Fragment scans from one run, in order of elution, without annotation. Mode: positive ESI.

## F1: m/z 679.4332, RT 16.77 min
528.3707:999 296.1485:621 440.3145:580 662.4135:497 515.3197:412 471.3249:403 588.3958:376 340.1830:349 427.3009:308 384.2206:265 616.4033:233 239.0815:223 545.3131:208 396.2598:192 572.3983:189 484.3271:183 252.1158:180 603.3713:170 283.1290:159 310.1512:141 441.2952:135 383.2656:135 531.3098:129 661.4355:126 485.3680:122 354.2139:116 544.4028:112 559.3348:112

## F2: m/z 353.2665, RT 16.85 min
227.0908:999 297.1327:494 335.2276:385 291.2202:234 315.2058:191 325.1822:61 307.1516:58 336.2624:56 283.1046:50 133.0429:50 317.2213:48 279.2147:47 309.2094:39 165.0426:34 311.1411:32 203.0553:30 295.2441:26 271.1331:26 293.2644:19 209.0946:18 269.1757:16 241.1558:16 265.2126:14 237.1302:14 253.1862:14 247.1079:13 195.1530:12 251.2682:11

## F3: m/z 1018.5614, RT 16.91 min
1001.5544:999 777.5187:829 833.5146:697 1018.5652:504 493.3092:494 1000.3422:417 549.4257:333 983.3500:268 972.4442:193 265.1315:123 958.2794:117 975.4946:112 955.4161:87 871.5326:79 793.5477:70 929.6372:66 831.4025:62 956.5054:61 882.7889:57 696.3992:57 933.7684:56 927.9040:55 525.2681:55 877.9166:52 896.0645:50 708.4848:50 776.4592:48 681.4312:48

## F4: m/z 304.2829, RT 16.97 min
256.2654:999 122.0611:853 286.2789:478 287.1493:203 248.1097:100 242.3025:89 247.0879:60 118.1360:53 257.3170:51 260.2448:51 86.0554:43 268.3138:41 285.3398:34 88.1202:30 234.2057:26 276.2753:26 244.3058:25 218.2003:23 258.2279:22 243.1813:18 259.2156:15 273.1569:15 212.2094:14 217.1882:13 231.1197:13 287.8029:12 165.1279:11 262.2553:11

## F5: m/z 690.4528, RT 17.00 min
672.2941:999 673.3453:784 617.4333:489 587.3728:427 655.3422:415 654.2482:182 599.3971:174 549.4895:125 437.2007:112 556.3988:101 447.3393:99 630.3906:99 493.8629:96 631.4113:94 305.2429:93 616.3207:92 561.3448:88 592.4098:83 629.2455:82 183.9805:80 605.3394:79 681.6501:79 660.4528:78 637.5125:75 634.2429:70 652.4700:70 505.3426:65 543.3948:62

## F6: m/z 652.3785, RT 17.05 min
509.1944:999 635.3514:936 291.1628:557 283.0238:514 150.9499:427 335.2227:389 327.0509:198 209.0374:158 259.1082:149 238.9811:112 247.1191:111 165.0210:89 194.9936:86 253.0746:73 597.3101:71 183.9925:63 371.0467:61 297.0986:59 510.2342:57 317.2661:56 279.0931:53 636.4454:51 634.4500:48 233.1084:47 235.0726:47 423.2506:43 191.0758:36 273.1597:35

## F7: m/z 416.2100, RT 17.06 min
119.0303:999 120.0284:612 296.0593:276 295.0547:162 398.2323:141 126.9677:90 278.0359:77 399.2301:69 133.0201:53 277.0646:47 91.0362:37 342.1261:34 280.0833:31 127.9815:30 133.9854:28 234.1485:26 279.0530:23 151.0412:22 248.0226:21 346.1900:21 360.1960:21 117.0191:20 247.0289:19 144.9360:19 260.0720:18 312.1564:17 397.2292:16 259.0203:16

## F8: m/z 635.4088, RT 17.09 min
484.3198:999 618.4070:999 471.2929:688 617.4137:555 296.1467:503 340.1900:454 441.3218:380 559.3169:338 544.3637:333 427.2795:309 396.2351:294 572.3643:278 252.1107:217 239.0807:214 310.1616:197 528.3690:196 440.2882:186 487.2787:180 383.2680:174 501.2755:155 529.3555:135 312.1435:129 283.1403:115 424.2683:114 565.3735:106 500.3311:103 292.1312:103 378.2185:94

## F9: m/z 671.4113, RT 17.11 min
615.3436:999 653.4073:631 379.1972:168 259.1040:152 633.3555:145 635.4050:97 654.3870:72 323.1468:71 293.1037:68 237.0738:68 616.0872:40 559.2878:36 453.2140:33 395.2061:27 219.1444:26 641.4630:24 601.3265:21 597.3414:17 614.3766:16 461.3828:16 411.2404:15 625.3771:15 643.3995:15 209.1737:13 340.3492:12 611.4221:11 277.1519:11 530.4460:11

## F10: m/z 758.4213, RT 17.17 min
741.2855:999 493.2299:859 573.2870:105 741.9537:48 529.3784:42 289.0981:36 339.9352:33 723.4872:23 685.2736:18 183.9720:17 643.3352:16 702.3622:15 739.7806:13 281.0970:13 625.3885:10

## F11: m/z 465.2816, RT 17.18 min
437.2609:999 447.2682:177 353.2083:129 409.1822:67 391.2488:65 237.0925:54 419.2858:47 255.1092:38 363.1525:36 193.0886:35 167.0786:27 283.1288:24 195.0792:20 429.2729:19 111.0377:17 395.2430:17 448.1802:15 149.0767:14

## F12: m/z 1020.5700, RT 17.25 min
779.4224:999 835.4869:897 1003.4979:517 778.3959:479 494.3057:320 550.3119:293 551.3166:286 834.5046:276 495.2458:224 493.2616:184 549.3320:147 1002.5408:91 777.5027:85 265.1581:73 833.4443:72 266.1973:62 327.3385:46 985.5437:40 836.6041:29 795.2845:25 209.0670:23 780.3823:23 794.2760:18 611.3383:18 610.4874:17 760.5162:17 884.3841:17 964.4742:17

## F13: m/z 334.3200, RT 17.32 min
334.3202:999 285.2975:722 300.1806:177 239.8463:167 327.1486:156

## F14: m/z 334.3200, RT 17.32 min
285.3017:999 315.3131:568 122.0701:369 123.0611:122 284.3181:68 286.3042:44 297.2864:37 316.3413:28 289.2881:24 118.0818:24 271.2931:20

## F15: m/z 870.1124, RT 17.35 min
496.0637:999 853.1332:200 339.9438:147 514.0336:68 468.0367:14

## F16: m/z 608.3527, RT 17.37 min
465.1769:999 591.3463:441 283.0440:279 291.1932:276 150.9454:212 335.2028:120 165.0061:90 209.0464:78 327.0561:67 253.0710:62 238.9998:55 194.9853:54 590.6093:37 247.1634:34 235.0652:31 371.0977:26 297.0706:25 341.0873:18 379.1911:17 191.0294:12 184.0731:12 317.1872:12 255.1157:11

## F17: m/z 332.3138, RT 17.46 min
284.2683:999 314.2857:613 122.0501:564 296.2918:41 118.0936:38 285.1603:23 86.0598:21 288.3525:20 270.3354:18

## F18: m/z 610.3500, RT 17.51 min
467.1700:999 593.3116:476 291.1727:298 285.0281:285 466.1980:272 152.9365:209 592.3019:180 335.1996:125 165.0228:102 209.0434:101 465.1767:100 150.9418:75 292.1716:74 283.0210:72 253.0665:70 329.0657:66 284.0418:54 240.9929:42 355.0262:42 247.1560:37 196.9799:37 235.0915:33 336.2076:33 297.0534:26 293.1774:23 373.1012:22 151.9259:22 379.1399:22

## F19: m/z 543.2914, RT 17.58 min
221.0587:999 534.9450:523 437.2017:338 525.3174:207 267.0644:204 347.1971:188 395.2221:159 487.2338:155 473.3568:147 277.1069:123 526.3221:93 249.0679:91 203.0450:90 175.0470:89 349.1632:85 295.1666:81 377.2080:76 219.0473:72 159.0917:52 507.3065:40 513.1746:34 231.1409:34 201.0305:34 161.0305:27 360.1753:26 508.2841:25 403.3068:25 359.1952:25

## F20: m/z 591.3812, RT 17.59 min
441.3413:999 516.3746:527 428.3073:484 296.1652:352 575.3654:335 486.3672:304 297.1789:287 529.3020:267 501.3644:194 440.3432:174 458.2861:174 384.2719:170 239.1115:148 485.3690:139 427.3381:128 335.2137:122 457.2952:117 444.2599:112 397.2953:93 472.2899:87 240.1031:85 383.3007:80 411.3005:79 252.1328:77 253.1377:76 381.2524:72 334.1788:69 340.2359:68

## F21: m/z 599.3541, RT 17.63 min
543.2640:999 437.2137:367 221.0207:166 395.2040:104 599.3461:95 581.2296:71 582.3239:47 323.1207:45 347.1734:44 544.2759:28 305.1277:27 277.0883:27 175.0166:19 295.1144:18 377.1531:17 202.9931:15 333.1723:14 205.0381:14 563.3124:13 313.1961:13 219.0983:13 438.2715:13 513.3394:12 405.1595:12 553.4086:12 159.0097:11

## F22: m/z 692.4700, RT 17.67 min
619.3345:999 675.4127:809 183.9948:626 601.3617:429 657.4044:358 563.2736:275 674.3386:183 618.4088:173 545.2982:84 600.5300:45 620.1263:44 235.1529:42 562.3417:39 632.5118:35 291.1640:33 578.3525:31 617.5977:26 279.1382:25 335.3109:24 549.2595:24 581.3901:20 551.4757:20 646.4333:20 656.1194:16 507.3774:16 676.3108:16 639.4299:15 633.3969:14

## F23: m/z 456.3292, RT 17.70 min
439.2739:999 313.1131:988 227.0681:574 377.2073:363 353.1788:317 316.1320:292 385.2836:286 315.1450:225 386.2534:179 438.3397:120 288.2421:106 333.2091:97 271.1294:63 251.0654:56 350.2538:43 270.2332:39 382.1544:35 420.3108:30 421.2616:29 291.2289:26 219.0504:26 400.1977:25 447.2105:23 304.2646:22 383.1814:20 314.0538:20 165.0430:19 130.9636:19

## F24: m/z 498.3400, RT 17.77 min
480.3175:999 479.3362:855 184.0250:322 185.0084:133 104.0770:86 441.2062:61 186.0048:53 478.3402:43 442.2278:34 105.0730:29 481.2362:25 452.2828:18

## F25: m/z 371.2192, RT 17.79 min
315.1524:999 353.2382:968 355.0587:715 343.1979:501 354.2500:454 228.0814:140 259.1374:133 314.1848:124 227.1682:115 325.2392:110 287.1487:110 313.2256:104 297.1440:103 335.3264:98 329.2126:90 327.1977:88 352.2338:78 151.0539:64 311.2159:58 233.1222:56 268.2663:44 283.1277:39 147.1087:38 177.0748:38 265.1596:38 269.1494:37 245.0790:37 342.2659:36

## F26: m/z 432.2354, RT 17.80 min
415.1909:999 414.2657:345 320.8796:214 361.2057:189 322.8774:187 129.0215:109 376.1555:102 413.3416:94 288.3237:83 317.1938:76 316.3275:68 318.7691:68 397.1998:62 362.2704:57 145.0452:52 386.2509:43 321.9047:41 396.2907:37 359.1454:36 416.1402:36 385.3528:36 319.9978:34 173.0877:32 332.2054:32 344.0416:31 375.2663:30 377.1607:30 404.2818:29

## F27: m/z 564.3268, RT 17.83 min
421.1414:999 547.2800:236 150.9543:127 283.0529:102 209.0649:84 291.1864:57 335.2117:53 327.0557:37 165.0481:34 239.0057:26 195.0078:21 297.0724:20 546.4471:18 253.0727:17 247.1624:12

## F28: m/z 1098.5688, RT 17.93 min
987.4855:999 703.3584:930 569.3406:193 419.2827:104 853.5071:88 947.3847:66 813.2996:63 704.0367:45 609.3229:31 988.5455:25 1081.5085:19 1080.4985:18 1013.7780:16 1063.5398:14 1054.3949:13 1022.3369:12 518.2907:11 459.3060:11 933.2711:10

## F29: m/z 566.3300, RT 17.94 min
423.1761:999 549.2991:254 152.9601:116 285.0733:94 209.0704:82 422.2821:78 335.2290:50 291.2101:49 165.0723:34 329.1046:33 548.6038:25 241.0418:22 297.0980:20 150.9684:16 421.1927:16 197.0083:14 253.0920:14 536.3839:11

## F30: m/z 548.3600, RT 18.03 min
472.3308:999 442.3042:704 531.3297:477 397.2767:390 485.3182:305 384.2511:243 379.2132:228 419.1113:172 414.2179:158 425.2871:152 441.3393:145 265.1130:143 400.2191:116 471.4136:104 530.3343:99 428.2718:98 353.2196:93 457.2950:91 367.2349:90 396.2401:85 340.2173:81 413.2574:81 383.3134:71 475.2027:64 291.1678:60 456.3549:58 372.2444:57 378.1375:56

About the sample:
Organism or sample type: Homo sapiens
Instrument: LTQ Orbitrap Velos
Preparation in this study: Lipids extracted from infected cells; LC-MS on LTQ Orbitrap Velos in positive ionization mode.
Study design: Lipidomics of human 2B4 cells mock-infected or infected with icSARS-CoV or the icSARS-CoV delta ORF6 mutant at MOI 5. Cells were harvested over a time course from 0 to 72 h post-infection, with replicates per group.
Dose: MOI 5
Time: 12 h post-infection
Strain: 2B4
Method: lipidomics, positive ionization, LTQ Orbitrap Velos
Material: cells
Treatment: mock infection
Title: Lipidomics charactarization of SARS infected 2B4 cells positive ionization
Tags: proteomics
